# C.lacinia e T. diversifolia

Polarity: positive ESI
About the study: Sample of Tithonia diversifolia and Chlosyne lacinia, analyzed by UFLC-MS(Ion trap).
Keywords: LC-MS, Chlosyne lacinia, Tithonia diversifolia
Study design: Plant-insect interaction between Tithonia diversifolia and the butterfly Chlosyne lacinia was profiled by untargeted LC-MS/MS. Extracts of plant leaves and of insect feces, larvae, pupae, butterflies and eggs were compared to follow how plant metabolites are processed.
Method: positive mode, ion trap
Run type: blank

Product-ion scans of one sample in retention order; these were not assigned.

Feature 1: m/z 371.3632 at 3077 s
355.1713 5
352.3351 5
300.2109 4
259.2544 19
245.2425 4
241.2442 20
240.8743 4
199.1801 3
147.1629 50
129.1596 100

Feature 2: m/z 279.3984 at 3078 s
261.2112 5
243.0858 3
237.1169 2
223.2310 2
223.0312 5
219.1535 41
215.1192 4
205.1414 29
201.0670 10
149.1162 100

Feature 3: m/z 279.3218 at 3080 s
243.2419 4
223.2179 3
219.1152 42
205.1448 40
201.1697 3
149.1423 100

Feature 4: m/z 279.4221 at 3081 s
238.0231 3
220.2108 4
219.1112 86
205.1451 31
201.1845 15
191.2092 4
173.1481 4
149.1109 100

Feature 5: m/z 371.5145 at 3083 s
357.9296 3
355.0553 6
354.1937 16
342.9604 2
259.2614 71
241.1815 38
148.0542 4
147.1614 100
122.1169 4

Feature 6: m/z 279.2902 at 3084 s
219.1212 31
205.1595 42
201.1149 10
149.1292 100

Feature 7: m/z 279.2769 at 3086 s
261.2635 3
223.2072 5
219.1025 79
206.2107 3
205.1232 59
201.1284 14
191.0656 2
190.8356 2
149.1395 100

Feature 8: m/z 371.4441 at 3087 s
356.0545 2
355.1458 8
354.2453 3
329.9922 5
259.2302 54
241.2461 32
240.8921 2
147.1465 76
129.1602 100

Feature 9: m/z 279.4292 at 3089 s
261.1928 7
233.2734 3
223.1862 7
219.1296 85
215.2104 2
205.8735 3
205.1171 69
201.1273 10
167.1504 3
149.1287 100

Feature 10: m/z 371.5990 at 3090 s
355.1601 5
354.2937 4
347.7738 4
259.2566 31
241.2073 28
147.1712 57
129.1628 100

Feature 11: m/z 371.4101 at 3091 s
355.1357 7
354.2542 4
259.2274 55
241.2793 22
147.1528 52
129.1684 100
113.0616 2

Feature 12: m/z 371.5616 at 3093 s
355.0453 2
354.2087 4
311.9298 4
311.0231 3
259.2644 43
241.2524 26
171.1796 4
147.1795 62
129.1697 100

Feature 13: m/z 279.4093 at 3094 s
243.1326 5
223.2215 2
219.1058 56
205.1613 41
201.1696 8
191.1170 3
159.1171 5
149.1206 100

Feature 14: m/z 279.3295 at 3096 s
261.1171 2
247.1154 2
223.2199 2
219.1553 36
205.1984 9
205.0334 42
201.1059 7
175.2105 3
167.0956 3
149.1125 100

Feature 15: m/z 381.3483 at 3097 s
275.1667 25
261.2370 64
243.1987 100
225.1460 27
215.2032 55
197.1325 31
187.1686 16
181.1769 35
169.2206 12
155.1758 12

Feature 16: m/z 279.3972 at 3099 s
261.2106 3
219.1489 46
205.1032 41
204.8059 4
201.1062 7
149.1204 100

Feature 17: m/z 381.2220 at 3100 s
363.2808 20
275.2137 40
261.1476 66
243.1814 100
225.1561 55
215.1652 65
201.1726 21
199.1721 25
197.1849 43
181.2072 33

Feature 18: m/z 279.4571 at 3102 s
243.0544 4
219.1189 49
215.2165 5
205.1441 66
201.1274 5
149.0921 100

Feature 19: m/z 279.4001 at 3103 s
261.2017 4
223.1149 5
222.8355 3
219.1308 48
205.1644 41
204.1486 4
201.1116 9
167.1454 6
165.0972 2
149.1488 100

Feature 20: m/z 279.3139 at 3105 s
243.2876 4
219.1132 38
205.1449 26
201.1369 4
149.1120 100

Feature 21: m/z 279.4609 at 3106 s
261.1920 4
223.1776 6
219.1684 65
205.1403 43
201.1629 5
167.1335 5
149.1326 100

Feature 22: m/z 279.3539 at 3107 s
261.1525 4
243.2418 3
225.1481 5
219.1435 36
205.1216 48
201.1196 6
191.0405 4
149.1496 100

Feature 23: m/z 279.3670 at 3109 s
261.1949 4
243.1628 3
234.0546 3
223.1794 4
221.9933 4
219.1283 54
205.1470 32
204.7711 8
201.0924 12
149.1408 100

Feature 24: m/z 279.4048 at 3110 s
261.2078 3
219.1276 47
205.1217 63
203.1480 3
201.1254 8
167.1338 4
149.1306 100

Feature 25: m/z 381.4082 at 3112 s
275.1687 23
261.1977 72
243.1617 100
225.1762 34
215.1555 72
201.1610 17
197.2443 23
181.1872 44
173.2065 14
161.1525 18

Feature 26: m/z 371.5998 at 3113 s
355.0825 4
354.2864 11
268.9932 3
259.2726 35
241.2378 22
223.1309 3
201.2028 4
147.1597 43
131.0546 3
129.1681 100

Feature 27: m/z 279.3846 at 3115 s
261.1862 4
250.1169 5
223.1774 7
219.1527 72
205.1602 59
201.1533 7
191.1798 4
167.0496 3
159.0546 3
149.1394 100

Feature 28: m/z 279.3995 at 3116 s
261.1516 7
219.1279 36
205.1052 40
201.0877 11
165.2109 2
159.1656 3
149.1115 100

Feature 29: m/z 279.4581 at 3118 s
261.3195 4
243.2628 4
219.0880 32
205.1558 30
201.1229 6
191.2105 2
167.0656 2
163.1168 2
149.1101 100

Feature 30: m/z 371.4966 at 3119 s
355.1458 5
354.2878 9
259.2843 27
241.2651 10
147.1392 41
129.1658 100

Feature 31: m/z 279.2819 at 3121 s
261.2381 4
223.2724 5
219.1177 48
205.1271 41
201.0911 8
181.2108 2
177.1795 3
149.1315 100

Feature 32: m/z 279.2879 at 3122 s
261.1890 4
243.2418 4
223.2156 3
219.1271 43
205.2262 3
205.1078 35
201.1143 13
191.2106 3
167.2092 4
149.1340 100

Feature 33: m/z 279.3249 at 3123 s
261.1804 3
246.1483 2
223.1680 3
219.1266 44
215.1722 3
205.1199 46
204.7675 3
201.1151 9
173.1484 3
149.1149 100

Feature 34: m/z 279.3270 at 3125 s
261.0620 6
219.0919 29
215.1171 3
205.1369 53
191.1484 2
173.1483 3
167.1125 6
149.1133 100

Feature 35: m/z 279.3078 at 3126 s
235.1482 2
223.1110 3
219.1277 67
215.1482 4
205.1332 41
201.1013 13
177.1483 3
163.0233 2
149.1208 100

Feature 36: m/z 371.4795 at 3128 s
355.1542 19
354.3087 9
352.2735 4
259.3231 2
259.1847 30
241.2383 16
187.2418 2
147.1492 100

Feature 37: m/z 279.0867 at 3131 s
260.0543 3
255.0545 3
243.2084 3
219.1503 38
215.2104 3
205.1068 43
201.1446 6
191.1384 3
167.1483 4
149.1375 100

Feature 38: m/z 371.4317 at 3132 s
355.0756 14
354.2323 5
283.0872 4
259.2469 49
241.2636 23
240.9951 10
177.1795 3
147.1888 100

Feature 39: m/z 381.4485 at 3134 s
275.2426 22
261.1733 60
243.1876 100
225.1165 20
215.1613 31
201.1452 26
199.1936 21
197.1841 21
187.2260 14
181.2103 23

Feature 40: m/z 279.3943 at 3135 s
261.1708 3
243.2341 6
223.1398 8
219.1254 46
215.2023 9
205.1276 63
201.1573 8
191.1503 4
167.1009 10
149.1382 100

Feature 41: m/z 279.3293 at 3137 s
236.1485 3
233.2496 4
219.1234 44
205.1183 60
201.1295 4
149.1352 100

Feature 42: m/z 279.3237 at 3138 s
261.2252 7
233.2730 3
222.9608 3
219.1258 50
215.1711 4
205.1756 48
201.1423 10
161.1793 3
149.0974 100
113.1480 4

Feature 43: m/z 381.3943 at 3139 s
275.1803 22
261.1665 70
243.1822 100
225.1455 33
215.1288 56
201.1334 29
199.1642 30
197.1688 28
173.1368 17
163.1493 14

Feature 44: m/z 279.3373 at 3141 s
219.1461 37
215.1796 3
205.1465 44
201.1451 5
197.0860 2
191.0789 2
149.1128 100

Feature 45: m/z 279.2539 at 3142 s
261.1765 2
223.1408 3
219.1179 33
215.2129 3
205.1390 49
201.0839 4
149.1319 100

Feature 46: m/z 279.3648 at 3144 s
261.0858 3
225.1483 3
223.1465 6
219.1366 75
215.1789 4
205.1635 41
204.8318 8
201.1264 10
191.2064 4
149.1260 100

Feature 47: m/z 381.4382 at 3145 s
275.1998 20
261.1924 84
243.1579 100
225.1523 43
215.1545 51
201.2338 17
199.2084 23
197.1022 60
187.1962 21
181.1605 42

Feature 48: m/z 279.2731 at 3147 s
261.0554 4
243.1512 2
219.1175 20
205.1897 42
204.8750 2
201.1759 3
149.1398 100

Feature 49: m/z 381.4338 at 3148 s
293.1814 16
275.2065 39
261.1815 63
243.1697 100
225.1859 41
215.2135 67
199.1830 18
197.1673 36
181.2041 29
161.1915 13

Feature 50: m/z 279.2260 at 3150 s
261.1667 6
223.1685 9
219.1291 42
205.1264 24
201.1451 5
187.2421 2
149.1245 100
137.1793 2

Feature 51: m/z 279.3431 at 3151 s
261.1573 5
243.2400 3
237.8982 2
222.9977 3
219.1282 49
205.1723 45
201.1042 4
187.1794 3
171.0859 8
149.1456 100

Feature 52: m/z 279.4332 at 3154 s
261.2653 3
243.1202 3
233.1971 5
219.1022 70
205.1566 41
203.8905 3
201.1090 12
197.2132 7
190.7764 3
149.1135 100

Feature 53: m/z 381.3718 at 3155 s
293.1671 28
275.1865 30
261.1771 92
243.1910 100
225.1755 60
215.1574 48
201.1410 29
197.1965 47
181.1665 54
169.1608 25

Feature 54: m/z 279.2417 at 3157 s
261.2407 6
219.1042 37
217.1170 2
205.1201 45
201.2592 2
201.0475 5
167.1325 2
166.1808 2
149.1010 100

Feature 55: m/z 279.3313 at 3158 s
238.0854 3
223.1381 3
219.1492 69
205.1551 39
201.0717 9
191.1797 6
149.0969 100

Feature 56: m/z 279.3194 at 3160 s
219.1128 51
205.1548 33
204.7591 4
201.1316 4
197.2273 3
175.0858 3
159.1794 2
149.1247 100

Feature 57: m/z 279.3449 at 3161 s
261.2233 4
243.1950 5
233.2419 4
223.1480 3
219.1209 95
205.1223 43
201.1892 11
149.1326 100

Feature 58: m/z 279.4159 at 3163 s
273.9313 3
243.3046 7
237.9608 3
219.1301 32
205.1571 52
204.7664 5
203.1792 3
201.1026 8
169.1793 3
149.1223 100

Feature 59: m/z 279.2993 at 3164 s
261.2230 12
243.2416 4
223.1140 3
219.1677 41
215.1749 3
205.1542 52
201.1398 4
173.1548 5
167.1765 2
149.0916 100

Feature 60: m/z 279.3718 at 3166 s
261.1928 4
243.3031 5
223.0854 2
219.1253 54
205.1194 80
201.0521 9
191.0565 3
149.0838 100
